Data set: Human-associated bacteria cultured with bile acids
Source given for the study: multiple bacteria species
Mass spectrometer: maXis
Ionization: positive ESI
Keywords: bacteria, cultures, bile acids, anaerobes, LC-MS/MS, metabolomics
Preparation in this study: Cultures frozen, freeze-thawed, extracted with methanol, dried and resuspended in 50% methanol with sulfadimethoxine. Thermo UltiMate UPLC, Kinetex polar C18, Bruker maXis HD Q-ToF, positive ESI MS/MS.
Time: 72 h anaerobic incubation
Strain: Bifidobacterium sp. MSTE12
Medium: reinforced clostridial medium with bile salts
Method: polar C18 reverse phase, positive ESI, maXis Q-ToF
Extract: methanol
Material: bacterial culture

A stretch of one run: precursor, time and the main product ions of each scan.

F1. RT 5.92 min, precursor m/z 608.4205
357.2795[100%]
358.2820[32%]
449.2581[29%]
431.2471[19%]
467.2679[16%]
450.2607[6%]
468.2716[6%]
394.2634[5%]
339.2701[4%]
247.1687[4%]
403.2686[4%]
359.2860[4%]
321.2577[4%]
412.7743[4%]

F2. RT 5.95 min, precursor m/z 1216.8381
823.5398[100%]
824.5435[54%]
829.5541[30%]
437.2636[24%]
830.5632[18%]
825.5444[15%]
826.5475[7%]
431.2605[4%]
438.2613[3%]
831.5594[3%]
827.5511[3%]
449.2548[3%]
828.5474[3%]
823.4471[2%]

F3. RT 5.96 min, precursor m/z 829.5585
437.2648[100%]
438.2654[23%]
437.1910[20%]
438.1971[12%]
829.5677[9%]
455.2733[5%]
627.8908[4%]
633.4116[4%]
357.2836[4%]
415.2839[4%]
567.2673[3%]
619.8840[3%]
757.5164[3%]
431.2614[3%]

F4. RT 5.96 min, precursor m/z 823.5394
823.5336[100%]
449.2589[43%]
467.2631[34%]
437.2639[31%]
431.2520[23%]
627.3891[17%]
432.2628[14%]
468.2820[12%]
591.3697[11%]
451.2647[11%]
437.1907[11%]
628.8894[9%]
435.2526[8%]
447.2202[8%]

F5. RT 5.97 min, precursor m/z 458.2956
415.2835[100%]
416.2891[24%]
433.2922[15%]
431.2527[12%]
449.2550[10%]
357.2774[7%]
417.2891[5%]
434.2880[4%]
247.1656[4%]
437.2650[3%]
389.2496[3%]
431.2116[3%]
139.0959[3%]
324.8772[3%]

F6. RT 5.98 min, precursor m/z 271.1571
186.2227[100%]
189.0818[25%]
208.0422[23%]
231.1395[22%]
102.1257[17%]
209.1370[17%]
161.1335[16%]
234.0556[15%]
254.1172[15%]
118.9310[14%]
222.9352[14%]
244.9355[13%]
254.2516[13%]
184.2036[12%]

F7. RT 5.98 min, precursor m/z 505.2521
437.2652[100%]
431.2495[32%]
449.2576[25%]
222.1666[18%]
477.7797[15%]
467.2613[14%]
172.9895[11%]
247.0429[11%]
376.2124[11%]
447.2675[11%]
485.2418[10%]
269.0221[10%]
433.2202[10%]
83.0492[9%]

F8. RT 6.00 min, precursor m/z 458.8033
415.2800[100%]
416.2840[64%]
357.2766[23%]
433.2928[14%]
449.2714[13%]
97.0692[9%]
358.2790[9%]
175.1449[7%]
431.2559[7%]
203.0242[6%]
434.2915[6%]
353.1266[6%]
179.1079[6%]
321.2682[6%]

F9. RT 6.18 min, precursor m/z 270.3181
186.2216[100%]
213.0609[20%]
191.1851[13%]
236.9063[13%]
143.0037[13%]
229.1721[13%]
187.2215[12%]
193.0988[12%]
116.1381[11%]
154.8978[11%]
250.9396[10%]
254.2486[10%]
255.1162[10%]

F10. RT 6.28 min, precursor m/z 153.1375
153.1382[100%]
135.0943[9%]
82.0621[8%]
84.0797[8%]
106.0649[5%]

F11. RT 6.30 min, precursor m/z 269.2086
186.2191[100%]
111.0820[81%]
155.0016[49%]
165.9256[49%]
193.1304[49%]
121.1004[46%]
200.1409[42%]
128.1146[38%]
186.0644[32%]
187.0936[30%]
150.9785[27%]
111.0414[25%]

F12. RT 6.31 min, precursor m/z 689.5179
689.5173[100%]
200.9522[19%]
390.8928[15%]
191.9413[15%]
347.7848[13%]
278.9140[13%]
160.9747[11%]
169.0354[11%]
352.1697[11%]
316.1831[10%]
545.4425[10%]
621.3873[9%]
264.9248[9%]
523.1824[9%]
